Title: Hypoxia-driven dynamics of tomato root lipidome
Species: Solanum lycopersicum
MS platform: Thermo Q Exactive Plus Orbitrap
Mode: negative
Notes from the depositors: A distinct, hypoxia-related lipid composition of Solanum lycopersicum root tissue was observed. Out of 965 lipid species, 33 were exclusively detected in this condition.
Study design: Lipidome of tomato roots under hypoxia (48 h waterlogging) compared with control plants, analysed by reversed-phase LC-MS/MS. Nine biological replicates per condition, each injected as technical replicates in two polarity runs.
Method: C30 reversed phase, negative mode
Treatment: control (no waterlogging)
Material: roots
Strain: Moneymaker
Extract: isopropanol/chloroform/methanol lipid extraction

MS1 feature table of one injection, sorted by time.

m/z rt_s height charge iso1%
729.1783 517 1.5e5 1 53
112.9809 518 1.7e5 - -
115.9159 518 1.1e5 - -
115.8791 518 1.1e5 - -
669.4590 520 8.7e5 1 47
513.3797 520 1.6e5 1 37
754.5042 520 1.4e5 1 34
213.9103 521 1.1e5 - -
713.4363 523 9.9e4 1 60
660.4485 523 9.5e4 1 47
461.3640 523 9.0e4 1 31
667.4308 525 2.7e5 1 45
564.3671 525 8.5e4 - -
501.3160 526 2.4e5 1 37
113.0231 526 2.4e5 - -
399.3481 528 1.9e5 - -
115.9606 528 1.2e5 - -
330.8571 529 8.1e4 - -
485.3425 531 1.9e5 1 48
158.9811 531 1.8e5 - -
529.2719 531 1.7e5 1 38
542.1653 531 8.0e4 1 46
461.2848 533 3.9e5 1 24
575.2618 533 3.2e5 1 35
160.9174 533 2.5e5 - -
541.3472 533 2.0e5 1 33
112.9803 533 1.9e5 - -
336.8558 533 1.6e5 - -
160.8917 533 1.4e5 - -
160.9901 533 1.2e5 - -
115.9158 533 1.1e5 - -
192.8897 533 1.1e5 - -
381.1952 533 1.1e5 - -
334.8549 533 1.0e5 - -
144.9161 533 9.6e4 - -
114.9327 534 6.3e5 - -
130.9278 534 4.2e5 - -
226.9782 534 3.2e5 - -
224.8799 534 2.7e5 - -
112.9804 534 2.0e5 - -
112.9884 534 2.0e5 - -
118.9351 534 1.9e5 - -
112.9449 534 1.8e5 - -
115.9237 534 1.7e5 - -
188.8870 534 1.7e5 - -
115.8792 534 1.6e5 - -
158.9102 534 1.5e5 - -
186.8873 534 1.0e5 - -
144.9283 534 9.6e4 - -
144.8655 534 9.5e4 - -
727.4879 534 8.1e4 - -
113.9876 536 5.8e5 - -
100.9246 536 4.8e5 - -
248.9603 536 1.7e5 - -
159.0393 536 1.5e5 - -
184.8890 536 1.5e5 - -
115.9594 536 1.4e5 - -
159.8929 536 1.2e5 - -
389.3427 536 1.1e5 - -
161.8930 536 8.7e4 - -
168.8353 536 8.5e4 - -
116.9681 536 8.2e4 - -
280.8983 536 8.0e4 - -
527.3955 537 4.9e5 1 33
283.2644 537 4.2e5 1 18
216.8792 537 3.9e5 - -
219.8782 537 3.8e5 - -
329.2699 537 2.6e5 1 22
218.8775 537 2.5e5 - -
221.8784 537 2.3e5 - -
187.8881 537 1.9e5 - -
115.9152 537 1.5e5 - -
333.8561 537 9.7e4 - -
643.1790 537 9.3e4 1 46
222.8778 539 6.2e5 - -
220.8771 539 4.5e5 - -
593.4062 539 3.2e5 1 47
162.8925 539 1.9e5 - -
515.3314 539 1.7e5 1 30
326.0625 539 1.0e5 - -
953.5484 539 9.7e4 1 89
394.2752 542 2.8e5 1 32
441.2947 542 2.2e5 1 39
115.8782 542 1.3e5 - -
753.5035 542 8.6e4 - -
179.0277 545 1.2e5 - -
529.3269 547 9.9e4 - -
529.3469 547 8.2e4 1 37
619.4218 549 5.2e5 1 34
683.4743 549 1.3e5 - -
624.4250 550 5.4e5 1 37
555.3628 550 1.3e5 - -
685.4417 550 9.6e4 - -
531.3485 552 1.2e5 1 38
112.9977 552 7.9e4 - -
112.9455 553 1.6e5 - -
189.8882 553 1.0e5 - -
116.9313 553 8.8e4 - -
114.9327 555 6.1e5 - -
837.4829 555 5.8e5 1 52
475.3641 555 1.9e5 1 28
336.8556 555 1.4e5 - -
173.9253 557 2.1e5 - -
389.3428 557 2.0e5 1 28
643.4365 557 1.6e5 1 42
160.9345 557 1.4e5 - -
256.9064 557 1.2e5 - -
201.8584 557 1.2e5 - -
144.9282 557 8.2e4 - -
853.4878 558 8.5e5 1 44
810.4237 558 2.9e5 1 54
419.2740 558 9.3e4 - -
829.4294 560 7.4e5 1 68
783.4393 560 5.6e5 1 48
135.8936 560 1.3e5 - -
144.9162 560 9.2e4 - -
113.0236 561 1.9e5 - -
527.3314 561 1.0e5 1 35
115.9405 561 8.3e4 - -
587.3679 563 1.2e5 - -
334.8549 563 9.3e4 - -
439.0517 563 8.5e4 - -
535.3212 565 1.1e5 1 37
818.5552 565 9.6e4 1 35
687.4417 565 7.9e4 1 31
857.4668 566 1.1e5 1 38
903.4569 566 9.9e4 1 56
825.4682 566 9.4e4 - -
826.4713 568 8.3e4 - -
588.4306 569 4.9e5 1 33
608.3937 569 9.5e4 1 35
200.8583 571 5.2e5 - -
199.8505 571 2.3e5 - -
259.9008 571 2.2e5 - -
303.8986 571 2.1e5 - -
115.9600 571 1.1e5 - -
226.9782 573 2.5e5 - -
697.4898 573 1.5e5 1 44
330.8572 573 9.0e4 - -
808.5142 573 7.8e4 1 48
333.8561 574 8.8e4 - -
164.8946 574 8.1e4 - -
112.9804 576 1.7e5 - -
341.3063 576 1.4e5 1 18
407.1688 576 8.6e4 - -
158.9080 576 8.3e4 - -
117.9178 577 6.1e5 - -
115.9150 577 1.3e5 - -
675.3144 579 2.7e5 1 49
158.9811 579 9.8e4 - -
607.4220 581 2.4e5 1 39
561.3368 581 2.2e5 1 28
629.3246 581 1.7e5 1 43
156.8939 581 1.2e5 - -
207.1386 581 7.9e4 - -
730.5036 582 9.7e4 1 56
765.4715 584 1.9e5 1 61
762.4719 585 1.9e5 1 52
541.3471 585 1.8e5 1 26
673.3907 585 8.8e4 1 53
114.9327 587 5.2e5 - -
796.5139 587 2.8e5 1 51
437.3427 587 2.3e5 1 38
190.8876 587 2.2e5 - -
162.0246 589 1.5e5 1 20
158.9815 589 1.1e5 - -
673.4254 590 4.3e5 1 44
719.4314 590 2.9e5 1 39
683.4744 590 2.9e5 1 39
833.4090 590 1.9e5 1 77
429.2640 590 1.1e5 - -
157.9000 590 9.4e4 - -
619.4217 592 4.3e5 1 35
159.0391 592 1.0e5 - -
787.4188 592 1.0e5 1 60
455.3104 593 3.4e5 1 27
543.3628 593 2.7e5 1 39
112.9804 593 1.6e5 - -
115.9606 593 1.1e5 - -
134.8934 595 8.1e5 - -
133.9224 595 6.9e5 - -
100.9245 595 4.3e5 1 9
480.3138 595 1.6e5 - -
829.4878 595 9.5e4 1 49
116.9238 595 8.8e4 - -
130.9277 597 3.6e5 - -
134.9206 597 2.0e5 - -
114.9327 598 5.6e5 - -
803.1974 598 3.1e5 - -
804.1979 598 2.8e5 1 63
859.4831 598 1.8e5 1 74
662.4643 598 1.3e5 1 34
115.8794 598 1.2e5 - -
905.4721 598 1.2e5 1 61
239.0595 598 9.3e4 - -
479.3104 600 6.0e5 - -
543.3847 600 5.6e5 1 53
476.1758 600 2.0e5 1 25
633.4374 600 1.3e5 1 45
115.9155 600 1.1e5 - -
158.9824 600 9.0e4 - -
657.3782 600 8.2e4 1 42
590.4462 601 1.5e5 1 48
593.3038 601 9.4e4 - -
593.3784 603 4.1e5 1 37
639.3847 603 1.3e5 1 31
821.5666 603 9.8e4 - -
638.4406 608 2.6e5 1 33
683.3719 608 1.3e5 1 32
708.4619 608 1.2e5 1 52
569.3783 610 8.2e5 1 39
615.3837 610 2.2e5 1 48
839.4988 613 3.5e5 - -
671.4257 613 2.2e5 1 53
717.4312 613 8.4e4 1 58
159.0653 614 5.4e5 - -
112.9978 614 2.6e5 - -
697.4901 614 2.2e5 1 43
112.9803 614 2.0e5 - -
188.1002 614 1.2e5 - -
575.3528 614 1.1e5 1 41
643.3405 614 1.1e5 - -
158.9899 614 8.8e4 - -
215.1285 614 8.0e4 - -
529.3471 616 5.7e5 1 33
817.4880 616 3.0e5 1 46
728.5322 618 7.9e4 - -
109.0664 619 2.6e5 - -
109.1779 619 1.5e5 - -
669.4465 619 7.9e4 1 49
220.8771 624 4.6e5 - -
219.8782 624 4.0e5 - -
221.8784 624 2.8e5 - -
218.8775 624 2.6e5 - -
190.8877 624 2.5e5 - -
162.8925 624 1.9e5 - -
465.3738 624 1.7e5 - -
838.4334 624 1.5e5 - -
159.8929 624 1.2e5 - -
115.9154 624 1.1e5 - -
156.8939 624 1.0e5 - -
192.8897 624 1.0e5 - -
186.8872 624 9.9e4 - -
829.4873 624 9.7e4 - -
189.8883 624 9.1e4 - -
550.3880 626 8.2e5 1 35
222.8778 626 7.0e5 - -
216.8792 626 3.9e5 - -
136.8904 626 3.4e5 - -
224.8799 626 3.2e5 - -
188.8870 626 2.1e5 - -
187.8881 626 1.9e5 - -
184.8890 626 1.5e5 - -
160.8917 626 1.5e5 - -
336.8557 626 1.3e5 - -
135.8936 626 1.2e5 - -
330.8570 626 9.4e4 - -
333.8561 626 8.6e4 - -
158.8922 626 7.9e4 - -
621.4375 627 6.3e5 1 43
806.4980 627 2.3e5 1 48
201.8585 627 1.2e5 - -
158.9675 627 8.1e4 - -
707.5264 629 1.8e5 1 51
645.2830 629 1.0e5 - -
653.4573 629 1.0e5 1 53
163.0326 630 5.9e5 1 8
548.3565 630 3.6e5 1 24
557.3785 630 1.9e5 1 41
163.0283 630 1.8e5 - -
791.4956 630 1.7e5 1 61
594.3623 630 1.1e5 - -
581.3343 630 1.1e5 - -
157.9000 630 9.5e4 - -
100.9245 632 3.8e5 - -
115.8789 632 1.0e5 - -
810.5295 634 3.1e5 1 49
574.4510 634 2.9e5 1 35
821.5656 634 9.5e4 - -
839.5769 634 8.1e4 1 56
481.3689 635 5.6e5 1 33
591.4293 635 4.6e5 1 39
627.4000 635 1.2e5 1 44
159.0404 635 7.9e4 - -
529.3474 637 1.9e5 1 48
326.0623 637 8.0e4 - -
789.5161 638 1.9e5 1 50
784.5138 640 1.1e5 1 55
843.5026 640 9.9e4 1 40
115.9150 640 8.3e4 - -
133.9224 642 6.4e5 - -
772.5140 642 5.7e5 1 50
100.9245 642 4.0e5 - -
130.9278 642 3.3e5 - -
146.9266 642 1.6e5 - -
115.9235 642 1.1e5 - -
115.9590 642 8.4e4 - -
729.4722 643 2.5e5 1 33
113.0236 643 2.3e5 - -
132.9252 643 7.9e4 - -
101.9323 645 5.5e5 1 9
117.9178 645 4.9e5 - -
543.3629 645 2.2e5 1 37
805.4866 645 2.1e5 - -
117.9238 645 1.6e5 - -
159.0388 645 9.9e4 - -
557.3999 646 7.1e5 1 44
671.3921 646 1.6e5 1 36
112.9443 646 1.4e5 - -
583.3941 646 1.4e5 1 42
115.9152 646 1.1e5 - -
190.9205 646 8.0e4 - -
134.9206 648 2.1e5 - -
489.3159 648 1.7e5 1 29
529.3686 648 1.4e5 1 33
114.9327 650 5.6e5 - -
118.9229 650 5.1e5 - -
131.9144 650 2.7e5 1 14
303.8987 650 2.3e5 - -
199.8504 650 2.3e5 - -
557.3033 650 1.9e5 1 31
603.2932 650 1.2e5 1 38
256.9063 650 1.1e5 - -
160.9901 650 1.1e5 - -
115.9405 650 8.5e4 - -
618.4775 651 4.6e5 1 41
735.4934 651 1.8e5 - -
213.9103 651 1.3e5 - -
160.9345 651 1.2e5 - -
115.9597 651 1.1e5 - -
781.4988 651 9.5e4 - -
709.5268 651 8.6e4 - -
116.9237 651 7.8e4 - -
778.5033 653 4.3e5 1 40
824.5453 653 2.0e5 1 44
176.9124 653 8.8e4 - -
342.8550 656 1.1e5 - -
341.8574 656 1.0e5 - -
158.9108 656 9.5e4 - -
113.9876 658 6.8e5 - -
142.9279 658 6.0e5 - -
722.4772 658 4.0e5 1 35
226.9782 658 2.2e5 - -
736.4967 658 1.0e5 - -
334.8549 658 9.3e4 - -
643.1791 658 9.2e4 - -
133.9224 659 7.2e5 1 12
101.9323 659 6.4e5 - -
160.9729 659 5.8e5 1 5
117.9178 659 5.5e5 - -
200.8583 659 4.8e5 - -
752.5238 659 2.4e5 1 38
114.9885 659 1.4e5 - -
115.9152 659 1.2e5 - -
407.1690 659 8.9e4 - -
144.9166 659 8.7e4 - -
371.2239 659 8.5e4 - -
156.9800 661 8.9e5 1 5
160.9174 661 2.0e5 - -
128.9273 661 1.5e5 - -
146.9380 661 7.9e4 - -
717.4718 663 4.1e5 1 45
793.5114 663 1.7e5 1 46
158.9676 663 1.2e5 - -
100.9245 664 4.6e5 - -
118.9351 664 1.9e5 - -
957.5797 664 1.9e5 1 68
101.9227 664 1.3e5 - -
114.9327 666 6.0e5 - -
684.4614 666 5.3e5 1 41
130.9278 666 3.3e5 - -
744.5273 666 2.9e5 1 49
146.9207 666 2.9e5 - -
259.9007 666 2.4e5 - -
456.2187 666 1.8e5 1 32
102.9305 666 1.7e5 - -
112.9458 666 1.6e5 - -
411.2210 666 1.2e5 - -
696.4615 666 1.1e5 1 43
640.4254 666 1.0e5 1 60
715.4739 666 9.0e4 1 40
330.8571 666 8.9e4 - -
594.4356 666 8.8e4 1 49
116.9315 666 8.2e4 - -
564.4037 666 8.1e4 - -
118.9255 667 3.2e5 - -
526.4478 667 1.7e5 1 45
158.9088 667 9.4e4 - -
815.4989 669 8.3e5 1 47
920.5958 669 5.5e5 1 54
652.4564 669 4.2e5 1 33
841.5141 669 3.4e5 1 51
794.4971 669 1.5e5 - -
115.9247 669 9.7e4 - -
776.5535 672 3.2e5 1 46
146.9224 672 2.1e5 - -
819.5021 672 2.1e5 - -
788.5361 672 1.6e5 1 21
112.9978 674 9.0e4 - -
710.4771 678 1.7e5 1 45
